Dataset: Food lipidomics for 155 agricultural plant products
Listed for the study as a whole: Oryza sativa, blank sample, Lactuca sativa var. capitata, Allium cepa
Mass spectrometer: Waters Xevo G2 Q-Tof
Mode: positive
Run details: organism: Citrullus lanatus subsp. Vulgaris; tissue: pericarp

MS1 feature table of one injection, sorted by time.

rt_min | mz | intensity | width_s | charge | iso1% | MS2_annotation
5.70 | 652.621 | 6.3e3 | 4 | 1 | 47 |
5.71 | 1044.769 | 7.3e3 | 7 | 1 | 60 |
5.71 | 915.562 | 3.4e3 | 7 | 1 | 57 |
5.72 | 1002.754 | 4.1e3 | 5 | 1 | 77 |
5.78 | 872.716 | 2.0e4 | 6 | 1 | 56 | C50H97NO10 [M+H]+
5.78 | 826.631 | 5.8e3 | 9 | 1 | 55 |
5.78 | 816.646 | 3.3e3 | 10 | 1 | 47 |
5.78 | 710.670 | 1.8e3 | 7 | - | - |
5.78 | 894.698 | 1.7e3 | 6 | 1 | 62 |
5.80 | 1046.776 | 1.1e4 | 6 | 1 | 52 | C57H108NO15+
5.80 | 1051.730 | 3.4e3 | 7 | 1 | 61 |
5.80 | 842.683 | 3.3e3 | 8 | - | - |
5.81 | 814.633 | 4.3e3 | 6 | - | - |
5.81 | 887.570 | 3.5e3 | 8 | 1 | 50 |
5.81 | 756.559 | 1.5e3 | 7 | - | - |
5.84 | 854.687 | 1.7e4 | 5 | 1 | 60 |
5.84 | 391.284 | 1.8e3 | 46 | - | - |
5.85 | 697.612 | 4.4e3 | 6 | 1 | 57 |
5.85 | 1053.773 | 2.1e3 | 6 | - | - |
5.87 | 802.631 | 1.4e3 | 8 | 1 | 36 |
5.88 | 684.649 | 3.3e4 | 6 | 1 | 47 | C42H86NO5+
5.88 | 654.638 | 1.2e4 | 5 | 1 | 48 |
5.88 | 831.691 | 5.4e3 | 6 | 1 | 23 |
5.88 | 706.631 | 1.6e3 | 5 | - | - |
5.88 | 756.547 | 1.4e3 | 9 | - | - |
5.91 | 517.296 | 5.2e3 | 5 | 1 | 34 |
5.91 | 758.224 | 1.9e3 | 8 | 1 | 59 |
5.91 | 579.537 | 1.7e3 | 10 | - | - |
5.91 | 640.585 | 1.7e3 | 9 | - | - |
5.93 | 868.700 | 3.6e3 | 8 | - | - |
5.93 | 1002.769 | 3.2e3 | 6 | - | - |
5.95 | 666.639 | 2.0e4 | 5 | 1 | 52 |
5.95 | 696.651 | 8.6e3 | 4 | 1 | 44 |
5.95 | 855.707 | 1.8e3 | 6 | - | - |
5.97 | 856.703 | 6.5e4 | 6 | 1 | 56 | C53H94NO7+
5.97 | 798.639 | 7.3e3 | 6 | 1 | 40 |
5.97 | 861.660 | 2.9e3 | 7 | - | - |
5.99 | 1046.789 | 1.3e4 | 6 | 1 | 77 |
5.99 | 568.509 | 2.1e3 | 4 | - | - |
6.00 | 840.672 | 1.8e3 | 6 | 1 | 44 |
6.02 | 818.684 | 5.3e3 | 7 | 1 | 44 |
6.03 | 893.543 | 1.8e3 | 23 | - | - |
6.04 | 828.646 | 1.7e4 | 11 | 1 | 53 |
6.05 | 979.752 | 1.5e3 | 7 | 1 | 66 |
6.06 | 830.683 | 2.6e4 | 6 | 1 | 50 | C51H92NO7+
6.12 | 668.652 | 3.6e4 | 7 | 1 | 50 |
6.12 | 568.423 | 1.5e3 | 13 | - | - |
6.15 | 871.570 | 4.2e5 | 8 | 1 | 61 |
6.15 | 698.663 | 6.7e3 | 7 | 1 | 40 |
6.15 | 844.695 | 5.8e3 | 8 | 1 | 60 |
6.15 | 1054.794 | 2.5e3 | 8 | - | - |
6.18 | 1022.786 | 5.5e4 | 6 | 1 | 67 | C59H108NO12+
6.18 | 401.288 | 7.2e3 | 9 | 1 | 24 |
6.18 | 747.602 | 2.1e3 | 14 | 1 | 64 |
6.18 | 797.654 | 1.7e3 | 8 | - | - |
6.18 | 871.729 | 1.6e3 | 12 | - | - |
6.20 | 832.700 | 8.3e4 | 8 | 1 | 59 | C51H90O7 [M+NH4]+
6.20 | 710.665 | 9.2e3 | 5 | - | - |
6.20 | 680.655 | 3.6e3 | 8 | - | - |
6.20 | 782.645 | 2.9e3 | 14 | 1 | 60 |
6.20 | 815.675 | 2.6e3 | 7 | 1 | 29 |
6.20 | 837.654 | 2.0e3 | 8 | - | - |
6.20 | 1027.745 | 1.6e3 | 10 | - | - |
6.23 | 1048.803 | 1.0e4 | 7 | 1 | 77 |
6.23 | 569.434 | 2.4e3 | 14 | 1 | 31 |
6.27 | 858.716 | 9.3e3 | 6 | 1 | 57 |
6.27 | 409.445 | 2.2e3 | 7 | 1 | 34 |
6.28 | 842.679 | 2.2e3 | 6 | 1 | 61 |
6.28 | 1074.811 | 1.9e3 | 8 | 1 | 65 |
6.31 | 642.604 | 1.5e3 | 3 | - | - |
6.32 | 842.662 | 2.4e3 | 8 | - | - |
6.37 | 830.661 | 2.2e3 | 6 | 1 | 42 |
6.39 | 682.669 | 7.3e3 | 5 | 1 | 47 |
6.39 | 712.682 | 5.0e3 | 4 | - | - |
6.40 | 649.609 | 1.6e3 | 5 | - | - |
6.41 | 648.606 | 2.0e3 | 7 | - | - |
6.43 | 1024.803 | 2.1e4 | 5 | 1 | 62 | C59H110NO12+
6.43 | 700.602 | 3.9e3 | 5 | 1 | 51 |
6.43 | 682.566 | 3.5e3 | 5 | 1 | 69 |
6.43 | 1029.755 | 3.0e3 | 6 | 1 | 64 |
6.43 | 681.555 | 1.5e3 | 3 | - | - |
6.45 | 789.474 | 2.7e3 | 5 | 1 | 47 |
6.45 | 846.715 | 1.6e3 | 9 | - | - |
6.50 | 553.438 | 6.6e3 | 19 | - | - |
6.50 | 873.581 | 2.4e3 | 3 | - | - |
6.50 | 784.658 | 1.6e3 | 6 | - | - |
6.51 | 552.431 | 5.1e3 | 9 | - | - |
6.51 | 554.443 | 2.6e3 | 18 | - | - |
6.52 | 858.714 | 4.4e3 | 5 | 1 | 69 |
6.53 | 391.283 | 1.9e3 | 24 | - | - |
6.54 | 522.521 | 1.6e3 | 4 | - | - |
6.55 | 750.626 | 2.1e3 | 5 | - | - |
6.55 | 170.130 | 1.5e3 | 17 | - | - |
6.55 | 856.681 | 2.6e3 | 6 | 1 | 52 |
6.56 | 772.274 | 1.6e3 | 3 | - | - |
6.56 | 749.621 | 4.0e3 | 6 | - | - |
6.56 | 652.658 | 1.5e3 | 4 | - | - |
6.56 | 169.134 | 1.5e3 | 16 | - | - |
6.57 | 1052.824 | 2.1e3 | 6 | - | - |
6.58 | 872.576 | 4.5e3 | 10 | - | - |
